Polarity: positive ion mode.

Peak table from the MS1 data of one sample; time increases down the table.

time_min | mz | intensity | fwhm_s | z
15.24 | 515.359 | 5.7e1 | 7 | -
15.24 | 590.558 | 3.8e1 | 6 | -
15.24 | 636.647 | 3.4e1 | 9 | -
15.24 | 453.781 | 3.2e1 | 7 | -
15.24 | 831.505 | 3.0e1 | 12 | -
15.24 | 525.526 | 2.3e1 | 6 | -
15.24 | 686.662 | 2.3e1 | 12 | -
15.24 | 656.617 | 2.2e1 | 3 | -
15.24 | 635.624 | 1.9e1 | 11 | -
15.25 | 871.502 | 7.7e1 | 5 | -
15.25 | 144.983 | 5.4e1 | 22 | -
15.25 | 512.508 | 3.3e1 | 9 | -
15.25 | 117.961 | 2.8e1 | 17 | -
15.25 | 866.553 | 2.8e1 | 6 | -
15.25 | 101.966 | 2.0e1 | 4 | -
15.25 | 658.627 | 2.1e1 | 5 | -
15.25 | 672.638 | 1.9e1 | 5 | -
15.26 | 243.887 | 7.7e1 | 21 | -
15.26 | 554.564 | 3.7e1 | 6 | -
15.26 | 641.132 | 2.8e1 | 5 | -
15.26 | 612.548 | 2.5e1 | 5 | -
15.27 | 825.552 | 3.5e1 | 5 | -
15.27 | 512.518 | 3.3e1 | 11 | -
15.27 | 526.533 | 3.3e1 | 3 | 1
15.27 | 551.525 | 2.2e1 | 3 | -
15.27 | 609.614 | 2.2e1 | 5 | -
15.28 | 553.543 | 3.0e1 | 5 | -
15.28 | 682.150 | 2.4e1 | 3 | -
15.28 | 603.410 | 2.1e1 | 4 | -
15.28 | 482.464 | 1.9e1 | 3 | -
15.29 | 101.507 | 5.5e1 | 32 | -
15.29 | 138.979 | 3.7e1 | 7 | -
15.29 | 609.195 | 2.9e1 | 4 | -
15.29 | 532.485 | 2.4e1 | 5 | -
15.29 | 656.603 | 2.2e1 | 11 | -
15.29 | 530.255 | 2.0e1 | 11 | -
15.29 | 581.583 | 2.0e1 | 5 | -
15.30 | 506.473 | 2.7e1 | 5 | -
15.30 | 565.544 | 2.4e1 | 4 | -
15.30 | 537.518 | 2.2e1 | 14 | -
15.31 | 538.528 | 4.4e1 | 3 | -
15.31 | 578.560 | 4.3e1 | 26 | -
15.31 | 546.500 | 3.2e1 | 8 | -
15.31 | 670.641 | 2.5e1 | 4 | -
15.31 | 265.112 | 2.2e1 | 2 | -
15.31 | 156.991 | 2.2e1 | 8 | -
15.31 | 447.244 | 2.0e1 | 4 | -
15.31 | 580.567 | 4.2e1 | 5 | -
15.31 | 592.588 | 4.2e1 | 5 | -
15.31 | 223.993 | 3.7e1 | 4 | -
15.31 | 662.657 | 3.4e1 | 8 | -
15.31 | 450.378 | 3.0e1 | 6 | -
15.31 | 544.198 | 2.1e1 | 4 | -
15.32 | 186.980 | 6.3e1 | 7 | -
15.32 | 973.542 | 5.5e1 | 5 | 1
15.32 | 543.204 | 5.3e1 | 12 | -
15.32 | 588.547 | 3.9e1 | 11 | -
15.32 | 453.777 | 3.5e1 | 5 | -
15.32 | 540.547 | 3.3e1 | 6 | -
15.32 | 629.176 | 2.4e1 | 6 | -
15.32 | 484.484 | 2.0e1 | 6 | -
15.32 | 528.549 | 2.0e1 | 3 | -
15.33 | 576.553 | 5.0e1 | 13 | -
15.33 | 618.589 | 3.8e1 | 5 | -
15.33 | 531.275 | 2.8e1 | 3 | -
15.33 | 272.117 | 2.6e1 | 5 | -
15.33 | 580.210 | 2.6e1 | 4 | -
15.33 | 572.516 | 2.1e1 | 9 | -
15.33 | 447.254 | 1.9e1 | 2 | -
15.33 | 583.433 | 1.9e1 | 4 | -
15.34 | 594.606 | 3.7e1 | 5 | -
15.34 | 371.101 | 3.4e1 | 4 | -
15.34 | 393.211 | 3.1e1 | 3 | -
15.34 | 646.625 | 3.1e1 | 13 | -
15.35 | 463.307 | 7.5e1 | 3 | -
15.35 | 495.290 | 5.1e1 | 4 | -
15.35 | 596.287 | 3.6e1 | 4 | -
15.35 | 602.561 | 3.0e1 | 9 | -
15.35 | 558.500 | 2.7e1 | 9 | 1
15.35 | 968.571 | 2.6e1 | 7 | -
15.35 | 676.658 | 2.6e1 | 3 | -
15.35 | 974.556 | 2.5e1 | 4 | -
15.35 | 593.591 | 2.2e1 | 3 | -
15.35 | 494.808 | 2.1e1 | 5 | -
15.35 | 516.354 | 1.9e1 | 5 | -
15.36 | 615.259 | 8.4e1 | 4 | 1
15.36 | 592.268 | 5.3e1 | 3 | -
15.36 | 590.568 | 4.2e1 | 19 | -
15.36 | 479.286 | 3.5e1 | 3 | -
15.36 | 991.544 | 2.4e1 | 7 | -
15.36 | 657.255 | 2.3e1 | 5 | -
15.36 | 581.578 | 2.3e1 | 4 | -
15.36 | 529.250 | 7.8e1 | 28 | -
15.36 | 871.494 | 4.6e1 | 6 | 1
15.36 | 582.601 | 3.7e1 | 3 | 1
15.36 | 531.262 | 2.6e1 | 4 | -
15.36 | 649.198 | 2.4e1 | 4 | -
15.36 | 506.464 | 2.3e1 | 14 | -
15.36 | 457.249 | 2.2e1 | 5 | -
15.37 | 566.561 | 5.2e1 | 13 | -
15.37 | 632.612 | 4.2e1 | 14 | -
15.37 | 646.619 | 3.0e1 | 5 | -
15.37 | 615.411 | 3.0e1 | 5 | -
15.37 | 146.980 | 2.8e1 | 4 | -
15.37 | 114.015 | 2.5e1 | 9 | -
15.37 | 100.960 | 2.5e1 | 13 | -
15.37 | 630.585 | 2.3e1 | 4 | -
15.37 | 597.245 | 2.2e1 | 7 | -
15.37 | 686.646 | 1.9e1 | 4 | -
15.38 | 633.418 | 8.2e1 | 4 | 1
15.38 | 526.529 | 5.1e1 | 5 | -
15.38 | 828.535 | 4.6e1 | 6 | -
15.38 | 270.276 | 3.3e1 | 5 | -
15.38 | 649.408 | 2.9e1 | 3 | -
15.38 | 637.643 | 1.9e1 | 7 | -
15.39 | 622.627 | 4.8e1 | 7 | -
15.39 | 453.786 | 3.6e1 | 5 | -
15.39 | 608.617 | 3.5e1 | 8 | -
15.39 | 647.633 | 2.5e1 | 6 | -
15.40 | 427.301 | 8.4e1 | 11 | -
15.40 | 580.579 | 4.5e1 | 7 | -
15.40 | 590.560 | 4.1e1 | 8 | -
15.40 | 560.524 | 3.5e1 | 4 | -
15.40 | 610.625 | 3.5e1 | 14 | -
15.40 | 498.501 | 2.7e1 | 20 | -
15.40 | 539.540 | 2.7e1 | 3 | -
15.40 | 602.574 | 2.6e1 | 4 | -
15.40 | 537.513 | 2.5e1 | 8 | -
15.41 | 692.627 | 4.5e1 | 4 | -
15.41 | 509.271 | 3.2e1 | 8 | -
15.41 | 658.634 | 2.6e1 | 6 | -
15.41 | 650.662 | 2.6e1 | 3 | -
15.41 | 676.679 | 2.4e1 | 8 | -
15.41 | 256.917 | 2.3e1 | 4 | -
15.41 | 558.487 | 1.9e1 | 4 | -
15.42 | 574.530 | 3.7e1 | 4 | -
15.42 | 512.526 | 2.8e1 | 5 | -
15.42 | 644.607 | 2.6e1 | 4 | -
15.42 | 664.668 | 2.4e1 | 3 | -
15.42 | 620.613 | 4.5e1 | 23 | -
15.42 | 245.879 | 3.8e1 | 10 | -
15.42 | 449.266 | 3.2e1 | 11 | -
15.42 | 579.562 | 2.7e1 | 8 | -
15.42 | 609.611 | 2.1e1 | 4 | -
15.43 | 186.982 | 5.2e1 | 9 | -
15.43 | 413.274 | 3.3e1 | 16 | -
15.43 | 686.642 | 2.5e1 | 4 | -
15.43 | 607.591 | 2.4e1 | 4 | -
15.44 | 554.563 | 4.5e1 | 4 | -
15.44 | 515.356 | 3.0e1 | 6 | -
15.44 | 482.469 | 2.5e1 | 23 | -
15.44 | 561.529 | 1.9e1 | 4 | -
15.45 | 578.559 | 5.6e1 | 6 | -
15.45 | 317.286 | 4.2e1 | 3 | -
15.45 | 605.587 | 2.6e1 | 10 | -
15.45 | 563.530 | 2.3e1 | 5 | -
15.45 | 715.187 | 1.9e1 | 6 | -
15.46 | 594.587 | 4.6e1 | 4 | -
15.46 | 596.610 | 4.3e1 | 5 | -
15.46 | 314.279 | 3.3e1 | 4 | -
15.46 | 637.650 | 2.6e1 | 9 | -
15.46 | 567.572 | 2.6e1 | 3 | -
15.46 | 138.984 | 2.6e1 | 7 | -
15.46 | 642.586 | 2.6e1 | 4 | -
15.46 | 532.486 | 2.3e1 | 5 | -
15.46 | 927.252 | 2.2e1 | 6 | -
15.46 | 369.300 | 2.2e1 | 3 | -
15.46 | 628.579 | 2.1e1 | 3 | -
15.47 | 383.277 | 6.7e1 | 4 | 1
15.47 | 630.593 | 5.1e1 | 17 | -
15.47 | 606.595 | 4.8e1 | 17 | -
15.47 | 245.885 | 3.8e1 | 9 | -
15.47 | 496.483 | 3.5e1 | 5 | -
15.47 | 646.629 | 3.2e1 | 3 | -
15.47 | 284.909 | 3.2e1 | 8 | -
15.47 | 494.466 | 2.8e1 | 9 | -
15.47 | 591.561 | 2.6e1 | 12 | -
15.47 | 698.669 | 2.2e1 | 7 | -
15.47 | 659.625 | 2.0e1 | 7 | -
15.47 | 733.447 | 8.5e1 | 6 | -
15.47 | 564.546 | 6.0e1 | 17 | -
15.47 | 562.528 | 5.1e1 | 24 | -
15.47 | 775.463 | 5.0e1 | 4 | 1
15.47 | 624.630 | 4.1e1 | 6 | -
15.47 | 560.510 | 3.9e1 | 4 | 1
15.47 | 728.491 | 3.0e1 | 4 | -
15.47 | 583.605 | 1.9e1 | 5 | -
15.48 | 552.547 | 5.6e1 | 19 | -
15.48 | 622.617 | 4.7e1 | 4 | -
15.48 | 534.501 | 4.4e1 | 10 | -
15.48 | 827.497 | 4.3e1 | 6 | -
15.48 | 567.563 | 3.1e1 | 3 | -
15.48 | 520.489 | 3.1e1 | 5 | -
15.48 | 635.621 | 2.8e1 | 3 | -
15.48 | 678.684 | 2.7e1 | 10 | -
15.48 | 602.555 | 2.7e1 | 4 | -
15.49 | 648.648 | 4.1e1 | 3 | -
15.49 | 664.658 | 3.4e1 | 5 | -
15.49 | 485.294 | 3.1e1 | 9 | -
15.50 | 383.272 | 7.7e1 | 3 | -
